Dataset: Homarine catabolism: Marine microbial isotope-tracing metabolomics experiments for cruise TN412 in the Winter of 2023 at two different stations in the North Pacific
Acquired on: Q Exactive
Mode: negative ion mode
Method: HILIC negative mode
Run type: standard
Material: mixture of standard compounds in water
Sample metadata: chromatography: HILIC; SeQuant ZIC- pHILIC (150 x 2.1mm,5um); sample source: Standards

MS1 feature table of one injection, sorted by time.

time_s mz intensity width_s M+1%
582 158.046 8.1e4 15 -
582 61.036 6.4e4 47 -
582 116.034 5.0e4 13 -
583 133.040 1.6e5 54 -
583 115.029 7.5e4 12 -
583 229.084 5.5e4 6 -
583 215.010 4.9e4 15 -
583 304.067 5.8e4 15 -
583 211.073 5.3e4 10 -
586 344.047 4.7e4 15 -
587 322.065 8.7e4 14 -
588 182.012 3.1e5 12 -
590 132.983 2.3e5 35 -
593 238.949 5.5e4 30 -
594 61.027 6.0e4 15 -
594 102.055 1.2e5 157 -
594 78.918 4.7e4 15 -
595 86.024 2.6e5 54 -
596 132.983 2.6e5 16 -
596 172.976 8.8e4 16 -
597 94.004 7.1e4 24 -
597 159.031 5.1e4 13 -
598 61.017 2.4e5 5 -
598 76.987 1.2e5 16 -
598 143.035 5.7e4 52 -
599 163.062 4.7e5 20 -
599 93.008 2.2e5 16 -
599 140.965 1.5e5 16 -
599 133.059 1.2e5 20 -
599 225.089 1.1e5 17 -
599 76.003 5.7e4 33 -
599 176.057 5.5e4 9 -
599 72.992 4.7e4 20 -
600 61.001 3.9e5 53 -
600 183.067 1.0e5 15 -
600 147.030 7.6e4 38 -
600 200.057 5.8e4 18 -
600 239.105 5.7e4 17 -
600 199.073 5.7e4 18 -
600 147.055 5.2e4 36 -
600 207.088 4.8e4 5 -
601 112.998 6.1e4 13 -
601 206.952 5.3e4 16 -
601 198.956 5.1e4 32 -
602 90.970 4.8e5 10 -
602 76.969 4.3e5 44 -
602 119.060 1.5e5 16 -
602 176.082 6.6e4 38 -
602 155.036 5.4e4 12 -
603 61.004 5.9e4 5 -
603 243.100 4.7e4 17 -
604 156.056 1.0e5 23 -
604 164.082 9.6e4 17 -
604 201.078 9.5e4 17 -
604 127.050 9.4e4 30 -
604 107.037 9.3e4 22 -
604 120.019 8.9e4 23 -
604 115.029 8.3e4 37 -
604 117.019 7.2e4 7 -
604 193.073 6.2e4 33 -
604 255.100 6.1e4 14 -
604 100.003 4.6e4 13 -
605 181.046 1.5e5 13 -
607 61.017 3.6e5 6 -
608 258.056 1.9e5 8 -
608 100.039 1.1e5 50 -
608 136.891 1.1e5 7 -
608 96.969 1.0e5 7 -
608 172.830 8.4e4 8 -
609 76.987 1.8e5 4 -
609 79.029 9.9e4 17 -
609 459.140 8.2e4 9 -
609 158.035 5.1e4 10 -
610 134.894 3.0e5 9 -
610 170.833 1.6e5 7 -
610 168.835 9.7e4 9 -
614 322.115 7.3e4 18 -
614 151.050 5.0e4 34 -
615 423.163 5.5e4 15 -
617 81.045 4.7e5 60 -
617 122.035 4.2e5 39 -
617 134.035 4.1e5 19 -
617 110.035 3.7e5 5 -
617 262.093 2.9e5 20 -
617 202.073 1.7e5 21 -
617 160.051 1.4e5 9 -
617 304.104 9.8e4 17 -
617 216.089 9.5e4 8 -
617 188.094 6.9e4 22 -
617 131.035 4.8e5 23 8
617 108.056 1.7e5 5 -
617 187.062 1.6e5 6 -
617 84.019 1.2e5 18 -
617 113.035 8.6e4 49 -
617 178.062 7.9e4 19 -
617 137.046 7.5e4 16 -
617 115.050 5.7e4 12 -
617 155.036 5.3e4 22 -
617 93.045 5.1e4 34 -
618 156.942 5.1e4 9 -
619 391.572 3.4e5 15 -
619 61.017 1.6e5 5 -
619 117.003 4.9e4 5 -
621 784.151 4.5e5 14 32
621 578.188 2.2e5 8 20
621 84.027 8.6e4 13 -
621 486.158 7.6e4 15 -
621 85.040 5.0e4 6 -
621 72.992 4.8e4 7 -
622 392.073 1.4e5 11 -
622 193.997 1.2e5 14 -
622 175.999 5.7e4 11 -
622 129.003 5.1e4 12 -
623 155.017 7.2e4 8 -
624 76.987 2.1e5 5 -
624 79.956 7.3e4 17 -
624 61.027 7.1e4 27 -
624 268.104 5.7e4 16 -
625 61.001 2.5e5 7 -
625 138.030 7.0e4 56 -
625 199.062 4.7e4 16 -
626 91.021 1.6e5 232 -
626 61.004 6.7e4 19 -
626 408.118 6.2e4 7 -
626 289.070 6.0e4 10 -
627 196.062 8.8e4 14 -
627 316.089 8.7e4 11 -
627 230.105 8.0e4 10 -
627 112.039 7.3e4 35 -
627 169.051 7.2e4 25 -
627 211.074 6.4e4 43 -
627 146.054 6.3e4 16 -
627 176.057 6.2e4 13 -
627 72.008 5.7e4 19 -
627 132.019 5.7e4 27 -
627 205.073 5.1e4 38 -
627 154.061 5.0e4 26 -
627 158.035 4.8e4 11 -
627 172.070 4.8e4 40 -
628 179.057 8.0e4 6 -
628 116.034 5.0e4 13 -
629 227.045 2.0e5 18 -
629 275.075 6.5e4 9 -
629 99.925 5.4e4 136 -
630 275.063 1.1e5 8 -
632 255.099 4.7e4 21 -
633 117.928 1.3e5 114 -
633 61.027 6.5e4 27 -
633 96.969 5.9e4 10 -
633 212.132 5.5e4 56 -
634 61.017 3.4e5 21 -
634 214.080 1.7e5 402 -
634 61.018 1.3e5 10 -
634 141.001 1.0e5 83 -
634 148.112 4.8e4 48 -
637 200.057 4.9e4 4 -
637 198.956 4.8e4 17 -
638 61.004 5.7e4 28 -
638 256.947 4.8e4 15 -
639 195.905 4.8e4 15 -
639 337.906 4.8e4 10 -
641 61.001 2.9e5 10 -
641 175.009 6.8e4 6 -
641 157.011 4.8e4 15 -
642 80.964 4.8e5 361 -
642 76.987 2.0e5 7 -
642 199.073 4.8e4 5 -
644 193.073 5.7e4 24 -
645 61.036 7.2e4 24 -
646 149.027 2.5e5 10 -
646 77.005 1.2e5 9 -
649 221.051 1.2e5 11 -
650 76.987 1.8e5 4 -
651 95.975 1.1e5 23 -
652 217.048 1.0e5 8 -
652 258.032 4.9e4 7 -
653 116.071 1.9e5 8 -
653 76.003 4.8e4 32 -
654 142.050 4.5e5 8 -
654 200.041 1.3e5 9 -
654 88.039 1.1e5 11 -
654 244.067 8.8e4 11 -
654 279.095 8.2e4 15 -
654 138.019 8.1e4 40 -
655 94.003 6.7e4 15 -
655 182.043 5.5e4 6 -
655 168.077 4.7e4 20 -
658 90.009 4.1e5 7 -
658 82.029 4.0e5 32 -
658 122.035 3.5e5 21 -
658 124.051 2.7e5 31 -
658 76.987 2.6e5 5 -
658 93.008 2.1e5 30 -
658 89.013 1.8e5 4 -
658 119.024 1.5e5 8 -
658 108.039 9.6e4 6 -
658 142.040 7.2e4 53 -
658 204.089 6.9e4 49 -
658 117.020 6.6e4 14 -
658 169.051 6.5e4 28 -
658 196.062 6.4e4 41 -
658 122.071 6.3e4 32 -
658 79.029 6.3e4 40 -
658 84.044 6.1e4 19 -
658 199.073 6.0e4 14 -
658 115.029 5.9e4 42 -
658 176.082 5.6e4 31 -
658 176.057 5.4e4 19 -
658 243.100 5.3e4 22 -
658 147.056 5.2e4 19 -
658 188.094 4.8e4 9 -
658 100.003 4.7e4 29 -
658 61.027 8.5e4 20 -
658 230.105 5.6e4 40 -
659 61.005 5.2e4 6 -
660 304.104 6.6e4 23 -
660 211.074 5.1e4 32 -
660 132.019 5.0e4 24 -
662 146.054 6.1e4 26 -
662 155.036 5.6e4 11 -
662 147.030 5.3e4 12 -
663 384.021 8.1e4 12 -
664 171.516 8.2e4 8 -
667 156.000 6.6e4 13 -
668 122.035 3.9e5 17 -
668 66.009 3.7e5 23 -
668 125.035 1.4e5 17 -
668 135.055 1.2e5 8 -
668 137.035 1.1e5 38 -
668 94.029 9.6e4 12 -
668 94.040 6.7e4 19 -
668 179.057 6.5e4 18 -
668 176.046 5.2e4 6 -
669 108.019 2.0e5 15 -
669 140.046 7.2e4 33 -
669 121.059 4.8e4 35 -
670 76.987 2.1e5 7 -
670 91.021 1.2e5 6 -
671 134.981 1.6e5 19 -
671 198.956 6.9e4 25 -
671 172.976 1.1e5 24 -
673 256.947 6.0e4 21 -
674 101.060 1.3e5 157 -
674 178.062 6.2e4 19 -
676 208.950 6.1e4 19 -
676 272.924 5.9e4 19 -
677 155.035 5.1e4 9 -
679 61.004 6.6e4 17 -
680 95.979 2.0e5 285 -
680 188.094 5.5e4 19 -
681 61.027 7.3e4 23 -
681 61.037 5.3e4 6 -
681 243.100 4.7e4 6 -
681 199.062 4.6e4 18 -
681 191.057 4.6e4 38 -
682 200.057 5.4e4 44 -
684 87.044 2.5e5 199 -
685 125.005 6.1e4 6 -
685 80.916 4.7e4 27 -
685 66.009 3.2e5 5 -
685 108.019 2.0e5 5 -
685 163.987 1.2e5 13 -
685 221.978 6.5e4 15 -
686 65.997 2.6e5 11 -
686 107.024 2.1e5 5 -
686 76.987 1.1e5 7 -
686 152.971 6.3e4 12 -
686 195.905 5.9e4 17 -
686 179.057 5.0e4 15 -
688 134.960 9.0e4 106 -
688 114.933 7.1e4 56 -
690 76.969 4.2e5 149 -
690 92.032 6.4e4 21 -
691 96.984 4.8e4 8 -
692 121.028 1.1e5 130 -
692 143.107 1.1e5 62 -
693 135.067 1.2e5 6 -
693 95.060 6.5e4 47 -
694 61.001 3.2e5 16 -
694 257.034 1.4e5 12 -
696 125.017 4.8e5 6 -
696 211.912 6.1e4 13 -
697 61.018 2.5e5 6 -
697 194.905 2.3e5 107 -
697 98.006 2.2e5 11 -
698 140.958 1.5e5 11 -
698 228.081 1.4e5 11 -
699 79.956 2.8e5 25 -
699 171.932 2.4e5 10 -
699 280.929 2.1e5 10 -
699 138.952 1.8e5 9 -
699 140.046 5.5e4 8 -
700 282.925 5.0e4 7 -
701 302.911 5.9e4 8 -
703 157.061 1.0e5 8 -
703 272.924 6.1e4 27 -
705 80.916 6.1e4 14 -
706 118.050 1.6e5 14 -
706 158.072 5.6e4 10 -
709 158.030 5.5e4 14 -
712 196.054 8.4e4 14 -
712 235.031 6.4e4 17 -
716 61.036 6.8e4 34 -
716 180.957 4.7e4 24 -
716 72.008 4.7e4 29 -
717 120.056 3.5e5 6 -
717 174.078 4.9e4 35 -
717 174.067 4.8e4 8 -
722 117.045 5.8e4 38 -
723 293.045 7.0e4 14 -
723 198.956 5.0e4 37 -
723 61.004 4.7e4 10 -
724 82.029 3.8e5 22 -
724 107.024 2.2e5 22 -
724 116.024 1.1e5 7 -
724 185.083 8.1e4 9 -
724 152.046 7.3e4 27 -
724 120.019 5.5e4 38 -
724 150.030 5.0e4 6 -
725 120.056 3.6e5 9 -
725 121.051 3.4e5 23 -
725 136.051 3.4e5 29 -
725 130.040 3.1e5 22 -
725 171.067 2.4e5 23 -
725 159.067 2.1e5 23 -
725 189.078 1.6e5 13 -
725 96.056 1.2e5 19 -
725 111.019 1.1e5 12 -
725 61.027 7.7e4 33 -
725 96.008 7.1e4 9 -
725 123.019 7.0e4 17 -
725 174.067 6.7e4 20 -
725 210.078 6.2e4 13 -
725 200.094 5.9e4 26 -
725 107.037 5.4e4 33 -
725 108.039 5.3e4 22 -
727 82.040 3.9e5 29 -
727 163.062 3.1e5 19 -
727 150.066 2.8e5 19 -
727 66.008 2.6e5 42 -
727 111.055 2.4e5 30 -
727 121.040 1.8e5 18 -
727 93.008 1.7e5 18 -
727 69.008 1.5e5 19 -
727 137.035 1.1e5 21 -
727 187.062 9.6e4 24 -
727 202.073 9.2e4 36 -
727 84.019 8.2e4 28 -
727 138.030 8.2e4 19 -
727 225.089 7.3e4 11 -
727 79.029 6.9e4 22 -
727 148.062 6.6e4 12 -
727 133.059 6.5e4 18 -
728 61.017 3.1e5 11 -
728 141.001 9.5e4 53 -
728 664.108 5.2e4 12 -
729 76.990 3.6e5 108 -
729 135.067 7.1e4 17 -
729 135.970 5.1e4 21 -
730 90.009 2.3e5 7 -
730 119.024 9.1e4 14 -
730 115.029 5.7e4 20 -
730 156.056 5.4e4 26 -
730 142.040 4.8e4 30 -
731 135.055 8.7e4 28 -
731 61.027 7.9e4 27 -
731 191.093 7.0e4 18 -
731 87.008 6.7e4 31 -
731 184.062 5.6e4 15 -
732 540.054 2.1e5 12 21
732 193.998 8.4e4 19 -
732 134.046 7.9e4 18 -
733 88.039 9.4e4 12 -
733 186.025 8.8e4 12 -
734 92.024 4.8e5 18 -
734 95.024 2.4e5 22 -
734 85.028 1.2e5 17 -
734 114.019 9.1e4 6 -
734 164.046 6.8e4 19 -
734 166.062 6.4e4 39 -
734 160.062 6.1e4 46 -
734 79.956 5.7e4 9 -
734 127.050 5.2e4 26 -
735 386.036 6.0e4 13 -
738 76.987 1.7e5 6 -
739 61.001 3.6e5 5 -
739 76.990 3.3e5 24 -
739 102.055 1.7e5 14 -
739 177.078 1.3e5 19 -
740 105.045 4.2e5 23 -
740 68.013 4.2e5 5 -
740 131.035 3.9e5 22 -
740 61.017 3.7e5 8 -
740 148.051 3.5e5 23 -
740 118.040 3.4e5 5 -
740 134.035 3.0e5 5 -
740 157.051 2.9e5 23 -
740 122.035 2.8e5 22 -
740 123.055 2.6e5 29 -
740 110.035 2.1e5 22 -
